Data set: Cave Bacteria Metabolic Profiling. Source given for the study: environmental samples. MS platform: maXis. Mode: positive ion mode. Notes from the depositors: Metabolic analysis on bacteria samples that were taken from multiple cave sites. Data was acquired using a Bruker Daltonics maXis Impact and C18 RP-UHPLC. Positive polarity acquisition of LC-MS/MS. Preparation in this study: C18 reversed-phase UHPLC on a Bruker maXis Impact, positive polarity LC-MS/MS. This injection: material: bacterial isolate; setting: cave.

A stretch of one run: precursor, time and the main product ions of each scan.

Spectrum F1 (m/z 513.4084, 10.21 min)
95.083:8 119.081:8 155.860:6 162.141:10 211.146:7 232.167:7 241.191:7 253.070:6 256.236:6 256.261:8 257.188:6 267.074:6 283.249:7 288.245:6 291.209:7 305.241:7 316.790:7 331.240:6 338.330:8 351.251:7 379.797:6 426.779:6 427.241:6 457.245:7 469.340:9 497.438:7 504.021:7 513.410:100

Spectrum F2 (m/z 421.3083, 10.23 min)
87.059:1 92.055:2 125.065:1 133.106:3 142.060:1 149.023:2 149.050:1 153.049:1 156.151:2 198.884:1 201.257:1 221.058:2 231.123:1 253.127:2 307.122:2 309.183:23 310.186:5 325.342:1 329.709:2 361.333:2 362.206:2 365.244:30 365.327:1 366.248:11 391.103:2 407.287:2 408.281:1 421.307:100

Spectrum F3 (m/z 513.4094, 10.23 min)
101.077:11 105.068:12 135.932:10 149.062:9 199.951:9 211.147:10 219.170:9 235.160:8 235.218:8 251.054:9 255.117:8 268.851:9 281.259:9 287.234:9 291.104:8 299.307:10 307.812:8 308.800:8 332.150:10 336.801:8 349.268:10 353.176:8 381.803:12 384.752:10 438.327:9 453.798:8 454.389:9 513.409:100

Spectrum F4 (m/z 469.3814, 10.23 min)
95.085:7 103.870:6 146.915:6 152.065:5 156.022:5 166.127:7 173.124:7 174.006:5 176.116:5 185.061:5 197.063:5 227.172:5 251.000:6 271.160:5 274.111:5 296.220:6 299.259:5 299.352:5 311.021:5 338.333:5 354.365:5 401.454:5 405.098:5 405.346:5 453.348:6 466.539:8 467.343:8 469.386:100

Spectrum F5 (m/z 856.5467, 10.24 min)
100.084:9 107.085:10 117.091:9 138.905:9 144.067:11 162.079:36 166.124:10 179.109:10 190.898:21 194.164:9 207.206:14 233.167:9 299.253:13 330.775:9 334.085:11 349.272:9 353.195:9 353.266:10 436.257:9 506.326:9 523.411:11 523.472:100 524.467:41 526.494:11 787.035:9 853.053:9 854.591:9 856.555:15

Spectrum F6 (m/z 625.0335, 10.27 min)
125.990:1 274.933:1 289.940:1 290.927:1 331.951:3 351.958:2 353.958:1 393.969:4 395.966:1 413.976:3 415.971:2 455.984:4 457.984:1 475.992:4 477.988:7 478.991:2 540.004:16 541.007:4 558.014:5 559.014:1 622.027:100 623.030:35

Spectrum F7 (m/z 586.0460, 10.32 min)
121.109:16 177.108:12 182.998:13 184.880:13 190.901:13 193.998:15 203.097:12 208.972:13 219.176:13 251.073:14 273.177:15 285.187:14 288.056:12 365.281:13 396.206:14 413.980:28 431.293:12 438.777:13 455.988:18 456.978:19 475.989:16 518.013:19 557.961:12 558.013:100 559.028:63 560.009:19 583.666:14 586.046:56

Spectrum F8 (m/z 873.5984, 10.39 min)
117.091:8 157.076:5 157.100:6 157.125:5 175.135:9 186.123:6 244.167:5 313.203:4 331.207:4 371.243:4 389.250:4 447.290:17 448.295:7 505.331:7 506.332:4 563.370:8 564.380:5 588.097:4 621.423:13 622.423:5 679.451:12 680.461:5 737.500:10 738.503:6 795.534:5 795.542:7 853.583:4 873.599:100

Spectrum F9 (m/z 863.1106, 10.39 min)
99.082:28 108.084:30 117.091:100 175.133:74 176.133:35 186.122:37 233.173:33 255.158:27 291.215:32 313.197:30 331.209:29 371.236:51 387.237:28 389.248:67 447.292:84 448.297:52 503.313:29 505.331:83 506.341:35 563.374:64 564.375:32 621.414:49 679.455:53 737.498:51 738.509:28 795.552:41 796.540:38 853.577:36

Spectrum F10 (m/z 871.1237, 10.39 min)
100.086:34 117.091:100 135.088:28 157.121:49 158.122:29 175.130:42 176.132:38 186.124:91 215.144:31 233.174:57 273.180:39 313.200:45 331.216:58 358.098:27 389.249:76 447.290:79 448.298:64 505.333:62 523.366:30 563.370:78 564.362:36 619.403:40 621.413:52 679.461:54 737.496:59 795.531:32 796.555:36 853.573:38

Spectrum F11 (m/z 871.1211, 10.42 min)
99.078:20 115.077:22 117.092:46 157.118:42 175.131:33 176.133:23 186.124:20 215.149:31 233.176:48 244.164:22 244.210:19 331.207:26 371.227:20 389.249:34 447.291:65 487.318:19 503.318:18 505.333:100 506.337:20 545.364:19 563.378:37 608.409:17 621.419:45 679.457:40 737.499:37 795.531:23 853.569:20 854.609:20

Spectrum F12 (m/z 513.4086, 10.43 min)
95.087:16 105.068:7 121.063:8 132.098:8 147.065:10 162.063:8 181.957:8 189.128:7 195.110:7 209.135:7 210.088:9 250.261:9 273.115:8 283.272:8 304.294:8 311.163:8 321.239:8 322.233:8 336.800:12 381.800:8 408.782:8 469.393:7 471.233:8 481.127:8 511.308:8 511.362:8 511.454:10 513.412:100

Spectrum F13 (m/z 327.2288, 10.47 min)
81.070:9 97.105:11 98.058:8 108.079:7 115.965:8 123.059:9 128.059:9 155.110:7 158.993:8 163.148:11 175.107:10 184.030:7 194.871:8 196.108:9 204.872:7 212.878:9 215.890:12 222.866:7 235.139:8 243.096:7 248.140:8 270.222:7 280.912:8 285.216:8 289.093:7 325.215:14 325.257:8 327.227:100

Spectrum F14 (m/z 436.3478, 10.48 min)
105.032:19 123.123:13 132.110:14 137.131:16 140.063:14 149.018:23 158.966:18 158.991:14 161.128:14 166.165:13 169.161:13 189.131:20 189.230:15 191.982:14 195.104:15 217.200:15 219.144:16 225.044:15 267.113:14 278.146:15 285.169:14 306.220:44 310.357:13 324.227:41 332.220:18 364.262:100 365.267:30 366.262:15

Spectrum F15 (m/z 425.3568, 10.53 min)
95.062:12 97.065:9 99.973:12 101.069:11 116.971:13 120.083:9 124.118:10 135.116:10 145.008:11 148.987:9 151.091:10 155.003:14 155.082:11 171.000:11 189.010:9 199.029:14 207.014:10 209.092:10 216.086:10 218.101:9 229.287:9 249.083:9 251.262:11 255.082:9 293.194:10 338.191:10 423.363:9 425.357:100

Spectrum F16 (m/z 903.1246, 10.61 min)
115.074:8 157.107:5 157.125:9 175.134:5 177.133:5 186.123:6 188.906:5 233.180:5 235.176:5 244.168:8 313.206:7 389.250:5 390.243:6 429.286:5 447.286:8 448.298:8 505.345:13 506.332:9 507.352:5 563.378:10 621.424:5 622.407:5 679.458:10 738.493:5 795.540:8 796.543:5 900.646:5 903.120:100

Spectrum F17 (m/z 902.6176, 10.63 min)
117.091:19 157.127:8 175.133:19 186.126:6 233.173:7 235.161:7 255.153:5 273.185:7 313.202:7 331.212:6 371.247:5 389.251:12 447.291:12 448.302:9 505.335:11 506.343:5 545.343:5 563.375:17 621.413:11 677.442:5 679.457:9 737.499:7 738.501:6 795.539:12 796.541:7 853.576:8 854.583:5 902.622:100

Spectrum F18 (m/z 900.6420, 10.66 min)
90.977:27 99.081:39 115.075:26 117.090:39 118.096:26 157.102:69 175.132:62 177.119:37 186.121:36 215.152:67 233.178:61 235.167:26 244.161:29 255.157:28 291.211:58 331.213:35 371.236:28 389.246:88 390.244:28 445.294:30 447.292:79 505.337:55 563.373:100 621.420:65 622.420:27 679.465:60 737.499:70 795.545:41

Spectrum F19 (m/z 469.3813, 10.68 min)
93.071:11 101.071:10 128.979:8 162.993:7 167.123:9 170.998:10 179.142:8 187.000:9 189.006:8 199.004:15 199.073:8 203.027:7 211.101:9 225.114:8 225.164:8 228.271:8 244.183:9 262.853:8 272.121:7 287.172:15 325.218:12 342.074:8 351.238:8 370.953:8 466.533:10 467.363:17 467.533:9 469.384:100

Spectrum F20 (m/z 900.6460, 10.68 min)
99.080:40 117.090:60 157.103:28 157.121:41 175.133:39 186.122:49 215.148:30 233.175:53 291.216:38 313.202:28 331.211:45 389.248:66 447.293:100 448.295:22 505.339:34 506.345:29 563.375:49 621.414:59 622.427:30 679.462:53 680.464:37 732.556:21 737.497:58 738.503:21 795.549:59 796.552:43 853.583:40 854.604:22

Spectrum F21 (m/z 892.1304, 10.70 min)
115.074:41 117.090:82 157.118:57 175.131:100 186.124:68 233.175:80 234.172:26 387.229:28 389.250:48 390.252:36 447.291:58 448.283:25 503.312:22 504.317:22 505.330:49 561.353:26 563.369:71 621.419:38 622.416:31 661.440:27 677.458:28 678.445:25 679.459:39 735.513:23 737.506:54 738.511:24 795.540:44 854.586:29

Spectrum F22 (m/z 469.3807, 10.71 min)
111.115:9 117.960:10 165.089:13 165.971:10 167.007:12 187.152:14 188.012:10 189.008:9 212.158:9 217.154:11 223.988:9 231.030:10 233.051:9 253.092:12 254.982:9 287.176:16 288.179:10 291.149:11 303.200:13 310.305:10 339.178:14 369.396:9 411.244:9 454.400:9 466.525:19 467.399:18 467.870:10 469.383:100

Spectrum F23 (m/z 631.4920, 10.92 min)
89.055:5 98.990:5 117.092:5 186.120:5 257.167:5 298.968:5 327.220:5 328.196:5 351.254:7 362.188:5 418.250:20 419.256:9 474.310:100 475.318:22 476.314:6 530.374:80 531.375:45 532.392:7 585.330:5 586.436:47 586.530:5 587.441:21 588.435:7 628.759:17 629.085:18 629.262:5 629.421:24 629.755:10

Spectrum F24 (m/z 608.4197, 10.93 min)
97.063:4 124.085:4 238.078:4 255.258:4 268.067:4 273.046:4 282.294:4 285.069:4 288.185:4 309.322:4 320.119:4 325.343:4 327.220:7 328.241:5 331.105:4 337.107:4 347.022:4 407.163:4 429.143:4 509.253:4 533.360:4 553.361:4 560.463:4 605.431:6 605.502:5 606.457:5 606.499:5 608.417:100

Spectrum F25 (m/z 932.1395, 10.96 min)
115.077:5 117.091:7 157.103:5 157.122:5 175.132:9 186.125:8 206.139:4 273.179:4 331.202:4 332.234:4 371.242:4 389.249:7 447.289:8 505.332:4 562.360:3 563.378:7 621.414:4 622.440:5 677.448:3 679.464:4 737.491:9 795.557:4 796.550:3 854.605:4 911.620:5 912.642:4 930.638:6 932.143:100

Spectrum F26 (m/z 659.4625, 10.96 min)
99.112:12 121.068:13 133.084:11 149.000:11 177.118:10 184.025:9 189.011:11 190.903:10 213.148:10 217.046:10 247.218:10 256.852:10 291.227:18 321.237:10 329.105:13 345.207:10 362.238:11 374.988:11 394.883:10 419.279:15 425.162:9 436.379:11 491.116:10 491.279:10 529.479:10 618.440:11 637.377:10 659.460:100

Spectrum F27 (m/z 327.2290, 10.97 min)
98.959:20 115.967:14 116.972:19 192.874:15 194.869:24 210.884:20 212.876:14 215.894:28 216.891:10 217.885:24 217.906:12 220.865:19 222.865:11 228.887:10 230.869:13 233.899:40 235.897:15 238.876:17 240.877:17 243.891:11 245.884:15 247.876:10 251.908:19 261.894:29 263.892:11 283.120:10 325.214:16 327.228:100

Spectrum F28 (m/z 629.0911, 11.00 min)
118.994:7 233.181:13 234.177:10 255.163:6 313.189:8 331.208:7 342.220:7 351.214:7 380.239:12 380.736:6 389.254:10 408.256:9 409.268:18 409.780:7 410.265:7 438.285:11 447.281:22 447.321:10 467.306:7 467.802:8 496.319:10 505.330:18 525.348:10 563.373:10 619.399:7 621.423:10 622.425:8 629.088:100

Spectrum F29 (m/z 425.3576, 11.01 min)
132.996:16 143.004:19 153.024:22 157.019:14 158.992:16 167.038:27 169.013:15 170.993:22 172.991:18 173.008:26 174.991:34 176.985:26 181.053:20 183.044:15 185.013:27 186.977:18 187.008:22 189.006:19 191.005:20 195.071:16 199.025:34 200.990:16 253.079:15 285.123:14 341.198:17 342.200:16 359.212:21 425.358:100

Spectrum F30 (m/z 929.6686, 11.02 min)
87.041:34 99.078:32 115.074:29 117.091:92 157.122:31 175.133:72 177.117:30 186.123:83 206.142:29 215.146:38 233.176:60 235.162:28 273.193:42 331.208:33 371.230:50 389.249:49 447.284:69 505.331:74 563.376:74 621.414:100 622.420:75 679.460:88 680.467:28 737.500:70 795.540:45 796.550:31 853.582:41 854.594:29

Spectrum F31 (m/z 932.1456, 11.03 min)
99.081:4 115.078:5 117.090:8 157.102:3 157.122:3 175.135:5 186.128:6 215.143:4 273.204:3 313.209:4 389.253:4 447.290:10 448.289:3 503.322:5 505.330:6 563.371:8 564.376:6 619.415:4 621.414:4 622.429:4 679.462:9 737.498:7 795.542:5 851.563:3 853.583:4 854.573:4 912.649:3 932.145:100

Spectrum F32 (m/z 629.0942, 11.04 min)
115.079:10 157.114:10 177.118:8 193.124:8 203.090:13 232.116:8 293.205:12 331.211:8 351.223:12 371.231:8 380.249:30 389.248:21 390.253:10 409.259:10 410.267:10 438.282:11 438.785:10 447.296:15 459.269:9 467.301:17 467.824:20 496.319:17 505.339:12 525.359:11 563.372:11 583.406:8 621.416:28 629.094:100

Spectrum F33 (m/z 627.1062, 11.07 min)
174.070:27 233.176:22 273.157:22 313.194:23 313.697:29 314.194:28 331.211:37 389.251:48 409.271:29 409.745:23 438.208:23 438.300:39 439.282:24 445.272:28 447.295:36 448.332:22 467.318:27 496.334:30 505.331:71 506.326:24 507.321:26 542.005:30 563.374:31 621.305:24 621.421:44 624.030:100 624.370:33 625.027:45

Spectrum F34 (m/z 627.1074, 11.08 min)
117.091:20 155.083:30 157.105:20 174.073:24 233.176:30 237.134:19 296.927:19 321.244:19 327.226:33 331.209:22 332.933:20 342.227:20 351.226:19 380.247:21 389.253:21 437.277:19 438.286:18 447.293:67 467.311:20 505.341:23 563.378:22 564.388:18 584.384:19 621.421:58 623.022:29 624.035:100 624.375:20 625.040:38

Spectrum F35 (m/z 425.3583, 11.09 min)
116.985:17 130.999:14 159.015:14 160.988:13 169.004:15 169.022:17 170.999:33 173.005:14 174.993:32 176.994:13 181.058:17 185.011:30 186.977:28 191.007:25 195.070:15 199.000:14 201.020:14 205.018:16 213.013:17 213.041:18 217.035:14 237.119:16 239.058:16 255.094:15 343.194:19 377.220:13 382.207:13 425.358:100

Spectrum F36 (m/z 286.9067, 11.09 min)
115.963:67 117.959:64 118.964:31 176.856:36 192.874:95 193.878:29 194.867:68 196.863:32 202.866:32 203.873:29 210.883:100 212.877:66 215.887:53 217.882:28 220.868:39 222.864:29 228.895:98 230.869:35 230.888:66 231.869:40 232.864:31 233.902:75 235.893:69 238.880:48 239.874:31 240.874:40 243.883:32 285.222:48

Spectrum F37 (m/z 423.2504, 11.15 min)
118.970:35 142.999:35 145.017:38 146.979:49 153.025:32 154.990:38 157.014:30 158.997:61 167.010:32 170.996:84 173.012:46 174.989:83 181.058:57 184.986:51 185.011:100 187.004:45 189.008:69 190.005:45 191.001:51 199.006:40 213.035:36 215.032:36 221.056:54 222.059:40 239.063:35 341.198:47 343.193:32 377.228:37

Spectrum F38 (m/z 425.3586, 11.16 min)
126.972:19 130.997:24 140.989:20 141.017:18 145.015:18 151.148:17 156.040:19 156.976:21 158.995:27 167.041:16 170.995:24 172.991:16 173.011:26 174.988:41 181.053:21 184.983:28 185.012:30 186.020:18 190.001:16 199.024:16 199.059:23 209.083:19 239.060:16 257.091:19 285.136:16 341.191:16 343.199:16 425.358:100

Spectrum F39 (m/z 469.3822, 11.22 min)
121.024:8 157.050:10 159.029:8 170.995:14 174.986:18 179.997:8 180.149:7 183.184:8 187.008:8 189.014:8 199.028:7 201.003:7 202.028:7 203.015:7 209.085:10 211.035:7 244.059:9 284.140:9 303.169:8 337.156:8 339.180:11 340.176:9 342.185:8 358.186:9 421.261:8 467.183:8 467.262:13 469.385:100

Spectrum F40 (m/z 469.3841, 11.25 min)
105.018:8 128.974:8 131.003:9 144.997:9 145.022:8 147.120:9 151.007:10 161.015:11 170.993:14 173.036:8 180.993:9 185.012:16 187.005:26 194.977:9 211.196:8 268.116:8 287.170:14 298.037:9 299.129:8 301.206:8 325.060:11 335.125:8 339.182:9 343.184:13 409.138:9 424.216:8 466.543:10 469.388:100

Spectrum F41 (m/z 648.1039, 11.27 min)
89.055:7 116.049:7 117.094:7 143.850:10 175.135:7 219.036:8 261.138:8 313.191:8 321.241:8 326.072:8 343.224:8 351.722:7 371.241:7 381.245:7 389.245:13 447.290:14 459.742:10 467.810:8 496.831:7 505.322:16 563.379:8 584.393:8 605.106:8 620.151:7 621.414:9 645.481:11 646.499:13 648.102:100

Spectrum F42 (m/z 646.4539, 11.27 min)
96.922:42 117.094:65 175.132:31 255.153:30 313.203:41 315.193:45 318.088:30 322.200:32 331.205:72 343.217:40 349.268:33 351.218:59 372.243:33 380.252:41 385.261:37 409.772:58 438.280:51 438.794:35 447.288:100 467.317:82 481.255:32 496.335:39 505.336:53 555.398:35 563.375:46 565.373:34 603.909:31 641.410:36

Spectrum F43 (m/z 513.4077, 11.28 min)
123.092:6 146.908:6 157.020:8 167.056:6 177.160:6 188.034:6 199.003:6 199.075:6 211.142:7 241.043:6 249.015:6 252.007:6 254.195:6 256.259:9 257.122:6 258.917:7 271.066:7 283.257:7 286.114:6 291.136:6 315.297:6 329.245:6 345.144:6 345.194:6 369.947:6 405.184:6 511.148:7 513.409:100

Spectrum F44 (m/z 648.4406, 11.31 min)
157.103:6 157.124:6 174.076:5 175.134:5 186.128:9 203.092:7 371.234:8 380.249:6 380.743:5 409.270:8 409.779:7 438.282:8 438.292:6 438.790:8 447.289:9 467.813:5 496.329:7 505.332:7 524.839:7 525.355:6 535.327:7 563.373:5 603.393:5 621.421:8 622.409:5 645.493:11 646.500:5 648.440:100

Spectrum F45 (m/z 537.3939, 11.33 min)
107.085:3 175.018:3 178.876:3 198.997:4 228.088:3 233.141:3 238.072:3 241.918:3 256.266:3 273.802:3 307.793:3 309.997:3 312.153:3 325.003:3 349.151:4 354.820:3 364.807:3 369.212:5 372.256:3 373.096:3 401.157:3 415.812:3 426.794:3 471.806:3 498.061:3 530.935:3 535.324:15 537.394:100

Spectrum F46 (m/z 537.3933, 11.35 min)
89.054:2 95.088:3 157.032:2 163.080:2 201.015:2 210.942:2 218.980:2 219.174:2 229.959:2 245.066:2 256.256:2 283.260:2 284.294:3 293.303:2 301.765:2 311.296:3 318.790:2 319.803:2 326.966:3 335.180:2 369.335:3 373.227:2 404.936:2 405.148:2 498.199:3 535.325:11 535.423:2 537.393:100

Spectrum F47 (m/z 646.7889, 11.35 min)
97.065:33 108.085:30 115.079:46 116.076:35 216.145:29 265.133:35 313.191:33 331.209:30 380.240:43 387.238:34 389.249:73 390.260:42 409.261:48 438.290:100 438.786:38 447.290:96 466.303:61 467.795:32 496.326:40 496.837:51 505.329:94 525.858:42 553.352:44 563.379:45 583.391:54 621.421:48 622.419:33 628.176:29

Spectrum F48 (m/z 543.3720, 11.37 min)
162.936:56 180.947:94 202.966:32 208.982:24 216.983:36 218.997:59 220.981:44 222.971:36 222.992:51 230.998:35 233.004:30 234.953:37 234.995:22 236.953:23 245.017:28 247.030:26 252.966:34 259.031:30 275.059:46 291.075:33 329.107:100 330.109:25 331.110:65 332.111:20 403.145:47 437.133:26 509.150:24 511.152:30

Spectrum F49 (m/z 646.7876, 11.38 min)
99.079:32 108.085:22 117.093:100 157.120:25 175.140:31 186.123:20 187.131:20 233.172:33 313.213:22 331.210:27 351.734:29 371.236:26 380.245:41 380.745:32 387.232:24 389.252:50 438.293:29 447.292:54 467.316:20 496.331:38 496.824:20 505.331:35 563.373:21 564.385:21 608.338:20 612.389:29 621.423:32 633.594:24

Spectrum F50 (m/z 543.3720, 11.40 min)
162.934:68 164.932:43 178.930:21 180.946:100 182.943:38 190.946:27 216.980:30 218.995:65 220.980:43 230.996:21 232.998:27 234.958:43 235.001:20 245.014:27 247.026:26 252.966:26 254.969:22 273.043:21 277.056:22 287.057:28 329.108:99 330.107:22 331.104:38 333.113:29 403.148:58 509.156:52 511.148:24 543.375:21

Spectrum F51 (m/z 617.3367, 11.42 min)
155.036:26 162.934:38 180.942:39 198.952:26 219.000:61 220.980:28 222.991:39 228.028:28 231.000:57 233.013:44 247.026:52 259.026:31 261.046:31 273.044:29 275.062:28 287.053:43 291.229:28 296.957:27 329.108:100 331.110:62 333.117:37 347.137:29 393.969:37 403.140:69 403.174:26 540.000:42 540.013:68 571.324:30
